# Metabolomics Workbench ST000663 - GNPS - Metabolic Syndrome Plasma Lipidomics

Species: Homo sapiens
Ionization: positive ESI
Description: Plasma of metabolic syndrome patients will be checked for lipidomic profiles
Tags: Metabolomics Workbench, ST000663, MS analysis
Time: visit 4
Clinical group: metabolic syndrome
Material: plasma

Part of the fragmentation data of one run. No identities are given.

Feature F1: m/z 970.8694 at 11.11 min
#Mass | relative abundance
263.237 | 1
409.372 | 1
573.489 | 1
599.505 | 3
601.517 | 15
602.518 | 3
603.531 | 5
669.580 | 1
669.601 | 1
670.592 | 2
671.592 | 18
672.594 | 2
673.612 | 17
675.636 | 1
699.620 | 1
845.533 | 1
905.647 | 1
912.801 | 1
935.683 | 1
937.817 | 3
953.845 | 4
970.873 | 100

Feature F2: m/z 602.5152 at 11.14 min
#Mass | relative abundance
87.861 | 5
88.113 | 34
602.512 | 100

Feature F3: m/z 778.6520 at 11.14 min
#Mass | relative abundance
102.132 | 2
116.145 | 4
221.047 | 16
237.043 | 7
473.341 | 14
489.317 | 3
491.341 | 8
491.357 | 5
507.346 | 5
725.598 | 4
743.616 | 100
761.608 | 19
761.651 | 25
778.646 | 30

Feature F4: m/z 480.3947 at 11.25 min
#Mass | relative abundance
88.114 | 100
89.116 | 38
90.119 | 6
102.130 | 8
223.063 | 9
281.063 | 3
371.103 | 6
383.314 | 6
480.390 | 35

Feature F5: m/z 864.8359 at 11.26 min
#Mass | relative abundance
563.538 | 31
565.552 | 93
577.518 | 17
579.532 | 4
591.565 | 100
593.593 | 4
605.546 | 8
619.607 | 2
847.810 | 14
864.832 | 70

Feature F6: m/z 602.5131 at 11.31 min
#Mass | relative abundance
87.836 | 3
88.074 | 11
88.112 | 100
602.516 | 94

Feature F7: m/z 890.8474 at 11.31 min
#Mass | relative abundance
369.359 | 3
547.476 | 4
561.535 | 6
575.507 | 21
577.519 | 6
589.547 | 27
591.533 | 20
591.566 | 62
593.578 | 62
593.613 | 2
603.516 | 8
603.546 | 9
617.530 | 4
617.586 | 63
645.624 | 36
749.503 | 4
808.576 | 5
825.477 | 2
873.805 | 7
873.834 | 7
873.863 | 7
890.846 | 100

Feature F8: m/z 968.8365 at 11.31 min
#Mass | relative abundance
575.490 | 2
599.498 | 2
601.516 | 2
603.530 | 3
647.572 | 2
649.584 | 2
669.568 | 5
669.612 | 8
671.573 | 48
671.630 | 11
673.641 | 1
695.584 | 1
951.851 | 7
968.843 | 100

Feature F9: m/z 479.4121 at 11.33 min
#Mass | relative abundance
88.113 | 100
89.117 | 20

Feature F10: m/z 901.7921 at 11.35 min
#Mass | relative abundance
265.252 | 1
601.498 | 2
601.519 | 15
602.483 | 2
602.515 | 20
602.550 | 7
603.536 | 9
604.530 | 14
604.551 | 7
627.519 | 1
627.583 | 1
786.602 | 4
814.612 | 2
841.425 | 3
884.565 | 2
884.600 | 1
884.646 | 2
884.729 | 3
884.777 | 5
884.812 | 1
898.884 | 2
901.796 | 100

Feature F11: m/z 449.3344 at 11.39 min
#Mass | relative abundance
59.063 | 92
88.115 | 3
102.126 | 5
149.047 | 2
241.062 | 11
284.971 | 6
360.975 | 5
368.337 | 3
432.318 | 9
449.338 | 100

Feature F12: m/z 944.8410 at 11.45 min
#Mass | relative abundance
367.339 | 2
369.357 | 5
623.578 | 19
645.560 | 4
645.611 | 5
647.574 | 82
649.598 | 3
944.840 | 100

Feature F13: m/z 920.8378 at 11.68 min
#Mass | relative abundance
367.335 | 2
369.351 | 3
623.574 | 100
647.572 | 13
920.840 | 64

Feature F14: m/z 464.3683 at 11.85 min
#Mass | relative abundance
74.098 | 100
88.113 | 18
117.075 | 9
149.025 | 21
149.047 | 11
165.083 | 7
181.015 | 8
197.008 | 10
207.031 | 10
223.064 | 13
225.047 | 8
341.014 | 39
342.021 | 11
343.023 | 17
361.022 | 8
429.087 | 31
429.377 | 15
431.089 | 24
447.096 | 16
447.119 | 33
447.340 | 31
464.370 | 81

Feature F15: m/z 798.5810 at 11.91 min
#Mass | relative abundance
113.132 | 4
149.023 | 22
167.036 | 9
261.148 | 4
279.159 | 11
391.284 | 100
408.310 | 4
738.214 | 2
749.509 | 3
798.591 | 26

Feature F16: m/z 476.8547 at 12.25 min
#Mass | relative abundance
88.110 | 5
89.059 | 36
133.091 | 27
441.324 | 49
459.280 | 100

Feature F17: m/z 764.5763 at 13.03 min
#Mass | relative abundance
102.128 | 11
184.075 | 1
579.533 | 39
764.568 | 100

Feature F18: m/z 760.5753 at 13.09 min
#Mass | relative abundance
184.074 | 18
185.077 | 1
281.047 | 1
283.048 | 1
355.067 | 1
505.104 | 1
760.580 | 100

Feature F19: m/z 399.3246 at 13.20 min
#Mass | relative abundance
88.113 | 3
98.978 | 3
102.129 | 2
173.096 | 6
175.115 | 2
180.979 | 4
199.073 | 7
256.964 | 20
274.976 | 8
296.298 | 2
299.163 | 11
321.221 | 2
338.968 | 57
339.011 | 2
339.067 | 2
339.157 | 6
353.319 | 3
356.981 | 11
381.314 | 21
382.195 | 4
382.371 | 4
399.325 | 100

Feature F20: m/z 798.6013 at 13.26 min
#Mass | relative abundance
113.132 | 3
149.024 | 24
167.034 | 8
261.149 | 4
279.158 | 10
391.283 | 100
408.313 | 3

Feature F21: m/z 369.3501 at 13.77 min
#Mass | relative abundance
81.072 | 3
109.101 | 3
133.103 | 4
135.115 | 7
147.117 | 7
149.132 | 3
161.131 | 8
164.953 | 23
178.956 | 3
182.965 | 10
189.161 | 3
192.960 | 7
215.182 | 5
221.006 | 3
259.239 | 3
266.979 | 90
308.976 | 3
311.129 | 6
327.075 | 3
352.190 | 3
352.200 | 3
369.352 | 100

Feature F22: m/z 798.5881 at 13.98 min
#Mass | relative abundance
113.133 | 3
149.023 | 21
167.034 | 7
261.148 | 4
279.159 | 8
391.284 | 100
798.596 | 14

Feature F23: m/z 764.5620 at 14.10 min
#Mass | relative abundance
88.112 | 1
102.128 | 12
340.284 | 1
579.532 | 36
764.568 | 100

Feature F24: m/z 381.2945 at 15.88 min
#Mass | relative abundance
88.115 | 4
102.129 | 12
103.132 | 3
104.993 | 1
119.088 | 1
172.943 | 2
190.960 | 4
214.984 | 1
260.957 | 17
261.026 | 1
262.983 | 1
278.967 | 6
279.096 | 2
280.096 | 10
298.952 | 5
318.903 | 2
320.949 | 5
321.006 | 2
321.018 | 1
321.052 | 2
381.296 | 100

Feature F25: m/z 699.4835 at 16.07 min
#Mass | relative abundance
120.967 | 3
309.132 | 8
579.533 | 84
601.512 | 100

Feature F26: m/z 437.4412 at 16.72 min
#Mass | relative abundance
59.063 | 5
88.114 | 31
98.974 | 3
117.073 | 6
149.024 | 5
150.027 | 3
256.964 | 100
272.959 | 6
272.994 | 6
274.975 | 36
316.972 | 11
320.979 | 5
335.007 | 3
350.341 | 10
377.125 | 5
377.199 | 13
377.236 | 5
384.328 | 7
420.326 | 10

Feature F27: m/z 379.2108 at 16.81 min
#Mass | relative abundance
88.113 | 3
149.023 | 31
154.935 | 7
172.941 | 15
196.942 | 8
214.953 | 100
232.961 | 28
256.963 | 27
256.999 | 13
257.965 | 23
258.944 | 13
258.965 | 34
275.016 | 8
276.962 | 34
318.915 | 4
318.947 | 6
318.985 | 9
319.108 | 13

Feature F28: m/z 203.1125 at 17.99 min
#Mass | relative abundance
77.037 | 6
82.998 | 45
101.008 | 100
102.011 | 7
111.000 | 4
119.018 | 20
143.020 | 17
143.054 | 54
143.088 | 17
145.065 | 4
161.028 | 4
161.065 | 16
168.100 | 7
173.103 | 5
185.054 | 11

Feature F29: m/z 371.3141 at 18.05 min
#Mass | relative abundance
59.062 | 30
101.060 | 3
111.045 | 7
129.054 | 18
147.062 | 4
166.953 | 19
266.978 | 8
268.977 | 100
354.207 | 28
371.318 | 34

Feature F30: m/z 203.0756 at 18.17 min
#Mass | relative abundance
61.927 | 5
82.999 | 84
101.008 | 100
102.008 | 6
102.969 | 3
111.002 | 10
119.019 | 10
141.073 | 11
143.021 | 4
143.053 | 96
161.059 | 12
185.088 | 17

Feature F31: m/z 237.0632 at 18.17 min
#Mass | relative abundance
54.992 | 3
88.941 | 3
98.976 | 100
116.967 | 12
116.986 | 17
154.983 | 4
158.994 | 53
159.034 | 15
177.007 | 14
177.036 | 6
195.037 | 14
219.016 | 3
219.054 | 22

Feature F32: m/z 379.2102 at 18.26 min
#Mass | relative abundance
149.025 | 6
154.935 | 6
172.943 | 14
196.941 | 8
214.954 | 100
216.949 | 5
232.964 | 23
256.962 | 19
257.002 | 8
258.944 | 7
258.966 | 20
274.972 | 11
275.009 | 15
276.958 | 7
276.974 | 4
293.022 | 3
316.976 | 3
318.996 | 4
319.011 | 3
336.977 | 2
336.998 | 4
360.952 | 2

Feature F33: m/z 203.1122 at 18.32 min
#Mass | relative abundance
82.999 | 57
84.000 | 6
84.961 | 3
101.009 | 100
101.951 | 4
102.011 | 4
106.970 | 2
111.004 | 5
119.023 | 17
124.017 | 2
125.025 | 4
127.033 | 2
143.018 | 24
143.055 | 40
151.077 | 3
161.030 | 16
161.067 | 36
161.100 | 4
161.967 | 3
168.111 | 3
188.131 | 3
203.116 | 13

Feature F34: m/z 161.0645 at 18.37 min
#Mass | relative abundance
98.977 | 21
100.973 | 33
100.981 | 25
101.009 | 42
103.057 | 8
115.055 | 9
121.064 | 9
128.064 | 35
132.062 | 19
143.039 | 20
146.076 | 100
